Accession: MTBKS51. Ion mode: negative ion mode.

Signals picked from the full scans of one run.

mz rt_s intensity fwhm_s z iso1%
190.026 230 2.7e2 4 1 16
871.156 230 2.5e2 3 - -
531.040 230 2.3e2 4 - -
206.054 230 1.9e2 3 - -
265.071 230 1.6e2 3 - -
164.046 230 1.4e2 4 - -
295.083 230 8.8e1 4 - -
248.068 230 6.9e1 5 - -
533.039 230 6.1e1 4 - -
421.094 230 6.0e1 2 - -
772.221 230 5.8e1 4 - -
116.929 230 4.9e1 20 - -
387.124 231 2.5e2 4 - -
325.093 231 1.4e2 4 - -
769.220 231 1.4e2 3 1 39
873.168 231 1.0e2 3 - -
473.094 231 7.6e1 3 - -
427.107 231 5.8e1 4 1 30
551.180 231 1.0e2 6 - -
501.084 231 9.1e1 4 - -
209.083 232 5.7e1 3 - -
593.151 233 2.3e2 3 1 34
468.150 233 1.3e2 3 1 19
477.188 233 1.0e2 3 - -
231.062 233 9.9e2 2 - -
232.072 233 1.7e2 4 - -
233.069 234 9.4e1 3 - -
549.079 234 7.7e1 2 - -
953.117 235 7.9e1 3 - -
478.050 235 2.5e3 2 - -
479.057 235 1.9e3 4 - -
955.135 235 3.3e2 2 - -
480.071 235 2.8e2 5 - -
575.983 235 2.3e2 3 1 31
1008.049 235 2.2e2 2 - -
711.110 235 1.2e2 3 - -
957.139 235 1.1e2 2 - -
977.121 235 1.1e2 2 1 37
861.169 235 1.0e2 4 1 44
525.049 235 8.0e1 5 - -
475.054 235 7.9e1 4 - -
259.014 235 4.9e1 3 - -
873.162 236 6.3e2 3 1 38
509.055 236 3.9e2 4 1 28
493.058 236 3.1e2 3 - -
1011.061 236 5.7e1 3 - -
483.065 236 5.2e1 6 - -
481.059 237 3.4e2 5 - -
506.118 237 2.9e2 3 1 24
551.173 237 1.0e2 3 - -
223.060 238 2.5e2 5 1 12
484.035 238 1.3e2 3 1 51
577.155 238 6.6e1 3 - -
549.082 238 6.3e1 2 - -
385.107 239 1.3e3 3 - -
609.145 239 3.5e2 3 1 31
205.050 239 2.9e2 4 - -
223.063 239 2.7e2 5 - -
386.118 239 2.6e2 3 - -
247.062 239 1.3e2 3 - -
387.117 239 6.3e1 4 - -
190.029 239 6.0e1 4 - -
519.185 240 1.6e2 2 - -
681.242 240 1.3e2 3 1 40
137.010 240 4.8e1 34 - -
431.192 242 3.7e2 3 - -
385.184 242 3.2e2 3 - -
307.085 242 2.9e2 3 - -
193.052 242 5.5e1 5 - -
369.082 243 4.2e2 4 1 23
490.132 245 1.4e2 3 1 25
640.198 246 6.0e1 3 - -
755.202 247 5.0e2 3 1 39
443.109 247 4.6e1 2 - -
267.088 249 5.8e1 3 - -
648.160 249 4.5e2 4 2 69
1341.336 249 4.1e2 4 1 76
567.138 249 7.0e1 3 1 25
825.238 250 1.3e2 5 1 36
657.167 250 6.9e1 4 2 74
369.083 250 1.9e2 4 - -
460.134 250 1.5e2 4 - -
352.108 251 9.1e1 3 - -
659.125 252 7.8e1 3 - -
710.181 252 5.4e1 3 - -
533.165 252 4.6e1 3 - -
593.142 256 3.8e3 4 1 30
692.071 256 1.6e2 3 - -
693.075 256 1.2e2 3 - -
646.060 256 9.3e1 3 - -
1187.311 256 8.7e1 3 1 66
647.067 256 6.7e1 3 - -
755.199 256 3.2e2 4 1 31
322.093 256 3.1e2 3 - -
915.273 257 1.0e2 3 1 35
402.090 257 5.9e1 4 - -
723.175 257 2.6e2 4 1 31
420.038 257 9.5e1 3 - -
235.118 257 8.8e1 4 - -
130.089 258 4.9e1 3 - -
1359.362 259 6.1e1 4 - -
799.096 259 1.0e2 5 1 45
801.115 260 4.9e1 4 - -
623.160 261 1.1e2 3 - -
739.206 262 7.9e1 4 - -
753.226 262 2.6e2 3 1 48
591.176 263 4.8e1 3 - -
475.167 263 1.6e2 5 - -
427.102 263 5.4e1 5 - -
137.009 263 5.2e1 23 - -
724.183 264 5.7e1 9 - -
402.091 264 5.4e1 4 - -
739.209 266 6.0e1 4 - -
755.194 266 4.9e1 4 - -
813.317 269 5.1e1 3 - -
423.184 270 1.5e2 3 1 24
575.985 270 1.4e2 4 - -
483.064 270 5.5e1 3 - -
477.044 271 4.0e3 2 - -
480.059 271 1.7e3 3 1 23
478.059 271 1.2e3 5 - -
447.050 271 8.6e2 4 - -
755.204 271 1.7e2 4 1 47
955.132 271 1.0e2 3 1 36
543.058 271 9.6e1 3 - -
525.051 271 5.6e1 3 - -
578.980 271 4.9e1 4 - -
446.041 271 1.3e3 3 - -
479.060 271 8.8e2 4 - -
448.058 271 4.3e2 3 1 36
509.052 271 1.8e2 4 - -
575.979 272 1.6e2 6 - -
464.074 272 6.9e1 3 - -
510.053 273 7.5e1 6 - -
485.108 273 6.8e1 3 - -
431.189 274 6.6e2 3 1 26
530.106 274 2.3e2 4 1 26
709.157 275 6.8e1 3 1 46
116.929 276 4.7e1 21 - -
577.143 277 5.1e3 5 - -
578.157 277 1.7e3 4 1 27
1155.318 277 1.6e2 3 1 57
675.126 277 5.5e1 4 - -
676.071 277 2.5e2 4 - -
677.077 277 2.4e2 4 1 31
640.152 277 5.8e1 5 - -
693.120 277 5.4e1 4 - -
676.078 278 2.5e2 5 - -
206.083 279 1.3e2 3 - -
164.072 279 7.4e1 5 1 21
147.046 280 4.6e1 4 - -
607.163 281 6.6e1 3 - -
359.153 282 6.6e1 5 - -
522.202 282 5.6e1 3 - -
454.020 285 8.5e1 4 1 38
717.270 286 5.9e1 4 - -
741.191 286 5.5e1 7 - -
709.163 287 6.4e1 5 1 43
533.172 287 5.7e1 7 1 39
562.060 288 4.7e1 3 - -
389.123 288 1.3e2 3 - -
753.230 290 4.8e1 5 - -
456.003 293 1.1e2 7 - -
510.186 293 9.0e1 3 - -
389.124 293 8.7e1 3 - -
732.058 294 1.9e3 5 1 64
703.107 294 5.2e2 5 1 34
1073.150 294 1.3e2 4 1 53
717.089 294 1.1e2 5 - -
309.104 294 1.0e2 2 - -
239.057 294 8.4e1 4 - -
741.070 294 6.9e1 4 - -
223.039 294 2.3e3 2 - -
339.070 294 1.2e3 3 1 18
164.042 294 8.6e2 8 - -
224.063 294 7.8e2 5 1 25
133.013 294 7.5e2 9 1 7
679.146 294 6.6e2 4 1 21
427.101 294 5.4e2 8 - -
208.034 294 4.8e2 4 - -
438.995 294 3.9e2 5 1 29
701.125 294 2.5e2 4 - -
223.416 294 2.4e2 3 - -
680.147 294 2.3e2 4 1 23
149.024 294 1.6e2 5 - -
165.052 294 1.5e2 4 - -
711.139 294 1.3e2 3 1 31
561.123 294 1.3e2 5 - -
702.119 294 1.3e2 4 - -
223.512 294 9.8e1 2 - -
737.070 294 9.7e1 4 - -
163.039 294 9.5e1 4 - -
728.066 294 9.4e1 5 - -
695.143 294 8.7e1 6 1 45
147.045 294 8.0e1 5 - -
1072.148 294 7.9e1 4 - -
209.045 294 7.4e1 5 - -
207.029 294 6.6e1 3 - -
1070.125 294 6.5e1 4 - -
1041.186 294 5.6e1 4 1 63
357.133 294 5.6e1 3 - -
1057.191 294 5.4e1 4 - -
166.060 294 4.8e1 4 - -
677.130 295 2.8e3 5 1 33
179.069 295 4.1e2 4 1 15
730.053 295 4.0e2 8 - -
115.003 295 3.1e2 4 1 6
222.055 295 2.2e2 4 - -
401.125 295 1.7e2 6 1 26
665.133 295 8.0e1 7 1 40
209.041 295 7.5e1 5 - -
723.172 295 6.1e1 3 - -
743.101 295 5.8e1 5 - -
731.058 295 3.3e2 4 - -
517.138 295 2.0e2 4 - -
961.263 295 1.6e2 4 - -
445.115 295 1.2e2 5 - -
1071.127 295 9.1e1 4 - -
178.064 295 8.0e1 5 - -
338.068 295 7.1e1 7 - -
116.929 296 5.2e1 16 - -
709.154 296 4.8e1 7 - -
768.035 296 4.6e1 6 - -
483.994 296 2.4e2 6 - -
463.941 296 4.6e1 5 - -
223.052 298 1.2e3 3 - -
525.998 298 5.5e1 5 - -
163.041 299 5.4e1 2 - -
701.111 299 1.3e2 5 - -
1179.281 301 1.3e2 4 1 62
116.930 303 4.5e1 13 - -
519.184 303 8.2e1 5 - -
137.010 303 5.0e1 43 - -
357.135 304 1.6e2 4 1 23
389.124 305 4.5e1 7 - -
417.156 306 1.0e2 4 - -
207.030 307 5.7e1 7 - -
961.262 307 2.2e2 6 1 50
469.207 308 9.8e1 4 - -
235.098 312 5.2e1 4 - -
437.207 312 5.1e1 4 - -
678.144 313 5.6e1 5 - -
121.029 315 4.9e1 4 - -
500.155 316 4.9e1 4 - -
462.091 317 9.0e2 4 1 20
501.159 317 6.8e1 5 - -
478.088 317 6.2e2 4 1 17
479.090 317 1.4e2 5 - -
235.098 320 4.8e1 4 - -
961.274 322 5.6e1 6 - -
837.321 322 4.6e1 4 - -
764.132 324 7.1e1 5 1 66
417.155 324 6.0e2 5 1 27
621.215 324 1.8e2 6 1 37
500.157 325 8.1e1 4 - -
419.093 326 2.4e2 5 1 25
591.166 326 1.9e3 5 1 31
691.093 326 9.6e1 5 - -
690.091 327 6.3e1 4 - -
223.060 327 5.2e1 6 - -
215.029 327 4.7e1 6 - -
387.148 329 4.9e1 4 - -
961.262 335 5.6e1 7 1 40
508.094 342 1.4e2 4 - -
543.174 342 7.1e1 8 1 39
775.325 343 6.5e1 4 1 47
508.103 343 1.3e2 6 1 26
492.100 343 9.2e1 5 - -
691.094 344 4.6e1 5 - -
591.169 345 1.1e3 6 1 31
736.095 345 9.4e1 6 1 45
464.104 351 6.6e1 3 - -
464.109 352 5.4e1 6 - -
476.089 360 4.1e3 5 - -
492.099 360 1.3e3 7 - -
477.105 360 1.2e3 6 - -
478.104 360 1.2e3 6 1 19
575.025 360 1.8e2 7 1 35
493.106 361 3.1e2 8 - -
591.025 361 5.6e1 4 - -
353.105 362 7.9e1 5 - -
371.113 362 5.2e1 5 - -
494.103 362 2.6e2 8 1 19
487.124 362 5.0e1 5 1 27
341.105 363 5.1e1 7 - -
591.171 372 1.9e2 21 1 32
519.323 376 5.0e1 10 - -
519.313 378 5.3e1 5 - -
185.038 383 5.2e1 5 - -
137.010 388 4.6e1 51 - -
444.138 407 7.9e1 5 - -
479.249 411 6.0e1 5 - -
563.109 480 5.7e1 13 - -
563.098 480 5.1e1 5 - -
562.092 481 5.6e1 8 - -
530.086 538 2.4e2 9 1 31
115.921 568 5.1e1 72 - -
531.280 591 4.6e1 3 1 36
675.354 604 5.8e1 4 - -
125.874 636 4.7e1 12 - -
115.920 654 6.1e1 34 - -
910.344 662 4.7e1 6 1 70
910.343 670 5.6e1 25 - -
265.153 679 4.7e1 5 - -
115.920 679 6.5e1 39 - -
265.148 683 5.2e1 7 - -
265.149 697 4.6e1 6 - -
265.149 700 4.8e1 21 - -
311.173 759 5.0e1 10 - -
311.167 766 4.8e1 21 - -
485.285 771 6.1e1 31 1 28
485.283 786 6.1e1 16 - -
100.932 846 7.0e1 44 - -
134.893 849 4.9e1 4 - -
100.934 852 6.9e1 5 - -
134.894 855 5.1e1 13 - -
134.896 870 6.3e1 15 - -
325.185 877 4.8e1 22 - -
821.469 878 7.2e1 10 1 56
134.894 886 6.5e1 10 - -
134.896 892 8.3e1 32 - -
405.270 895 7.0e1 11 - -
136.894 897 4.7e1 17 - -
199.855 898 5.1e1 3 - -
200.858 902 4.7e1 14 - -
619.257 904 8.0e1 8 - -
199.853 905 6.5e1 4 - -
144.924 906 5.4e1 24 - -
759.469 907 6.1e1 5 - -
199.850 907 5.5e1 3 - -
821.474 908 6.8e1 4 - -
807.493 909 9.9e1 6 - -
216.855 910 5.0e1 8 - -
808.497 911 5.8e1 5 - -
761.487 911 9.2e1 4 1 48
200.859 911 6.3e1 10 - -
395.257 913 6.3e1 7 1 26
395.264 914 5.5e1 7 - -
125.930 915 4.7e1 36 - -
759.473 919 1.8e2 6 1 53
805.477 919 7.9e1 6 - -
591.261 919 9.5e1 7 1 42
116.925 921 3.7e2 116 - -
199.854 921 9.3e1 21 - -
293.177 921 4.5e1 6 - -
144.924 925 4.9e1 43 - -
807.488 926 5.6e1 6 - -
405.268 927 1.1e2 30 - -
117.927 931 9.0e1 62 - -
216.855 931 5.4e1 18 - -
216.854 933 5.2e1 5 - -
199.853 935 9.9e1 16 - -
405.269 936 1.4e2 36 - -
355.159 949 6.2e1 7 - -
200.858 951 1.2e2 35 - -
959.599 952 7.4e1 10 1 70
467.319 958 1.6e2 8 1 36
199.852 962 9.7e1 20 - -
113.928 966 4.6e1 14 - -
101.932 967 4.9e1 93 - -
200.858 968 1.1e2 58 - -
199.854 968 7.7e1 9 - -
684.509 976 1.3e2 5 - -
405.271 976 1.2e2 13 1 34
683.510 977 2.6e2 12 - -
685.509 978 4.6e1 7 - -
653.263 980 9.9e1 4 - -
637.269 980 9.6e1 4 - -
605.278 981 3.7e2 3 1 38
636.261 981 4.7e1 3 - -
811.524 981 1.4e2 3 1 49
573.437 982 1.5e2 15 1 22
811.517 982 1.3e2 3 1 54
763.464 983 6.3e1 3 - -
953.546 984 1.1e3 4 1 52
907.544 984 2.5e2 4 - -
881.491 984 2.3e2 5 1 48
841.460 984 1.7e2 4 - -
943.529 984 1.4e2 3 1 54
801.430 984 1.2e2 4 - -
144.923 984 5.8e1 10 - -
1021.540 984 5.6e1 4 - -
847.430 984 8.9e1 4 1 49
945.509 984 6.2e1 4 - -
956.569 984 5.2e1 5 - -
1025.485 984 4.9e1 3 1 86
572.432 985 3.4e2 14 - -
496.311 987 7.0e1 4 - -
495.316 988 1.7e2 7 - -
199.852 988 6.9e1 26 - -
805.615 989 4.8e1 4 - -
405.273 992 1.1e2 8 - -
451.320 995 9.8e2 5 1 31
683.506 997 5.5e1 5 - -
199.855 997 7.2e1 8 - -
467.347 998 7.9e1 3 - -
805.627 1009 7.7e1 24 - -
806.630 1011 6.3e1 10 - -
697.517 1011 5.6e1 4 1 66
199.855 1011 6.8e1 8 - -
